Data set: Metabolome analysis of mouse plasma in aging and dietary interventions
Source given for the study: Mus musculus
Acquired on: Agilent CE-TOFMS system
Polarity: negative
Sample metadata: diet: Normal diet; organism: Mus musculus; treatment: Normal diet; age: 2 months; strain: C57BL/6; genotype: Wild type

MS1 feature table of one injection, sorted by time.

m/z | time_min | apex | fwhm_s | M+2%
58.802 | 4.09 | 4.1e3 | 8 | -
91.036 | 4.09 | 2.2e3 | 7 | -
58.941 | 4.10 | 4.6e3 | 3 | -
77.023 | 4.10 | 1.8e3 | 16 | -
94.992 | 4.10 | 1.5e3 | 9 | -
58.695 | 4.11 | 3.8e3 | 4 | -
123.989 | 4.11 | 1.9e3 | 4 | -
92.314 | 4.12 | 3.4e3 | 5 | -
61.090 | 4.12 | 3.1e3 | 8 | -
58.525 | 4.12 | 2.7e3 | 8 | -
92.716 | 4.12 | 1.4e3 | 7 | -
60.260 | 4.13 | 5.8e3 | 5 | -
60.112 | 4.16 | 8.7e3 | 10 | -
60.166 | 4.16 | 7.0e3 | 20 | -
120.491 | 4.16 | 3.9e3 | 4 | -
60.573 | 4.16 | 3.6e3 | 12 | -
61.317 | 4.16 | 2.0e3 | 6 | -
60.677 | 4.17 | 3.4e3 | 3 | -
121.252 | 4.17 | 2.2e3 | 5 | -
61.236 | 4.19 | 2.1e3 | 5 | -
118.331 | 4.19 | 2.0e3 | 5 | -
180.087 | 4.19 | 1.5e3 | 466 | -
58.967 | 4.22 | 4.3e3 | 7 | -
61.153 | 4.23 | 2.5e3 | 4 | -
120.894 | 4.25 | 2.5e3 | 5 | -
61.929 | 4.26 | 1.4e3 | 7 | -
394.977 | 4.26 | 1.3e3 | 90 | -
92.162 | 4.27 | 9.3e3 | 7 | -
120.447 | 4.27 | 4.2e3 | 5 | -
120.619 | 4.27 | 3.3e3 | 4 | -
121.733 | 4.27 | 1.5e3 | 5 | -
61.163 | 4.28 | 2.3e3 | 7 | -
61.847 | 4.28 | 1.4e3 | 3 | -
94.016 | 4.29 | 4.5e3 | 50 | -
121.143 | 4.29 | 2.8e3 | 4 | -
121.573 | 4.29 | 1.7e3 | 4 | -
94.991 | 4.29 | 1.6e3 | 6 | -
58.941 | 4.30 | 4.5e3 | 9 | -
62.028 | 4.30 | 2.2e3 | 8 | -
118.894 | 4.30 | 1.6e3 | 7 | -
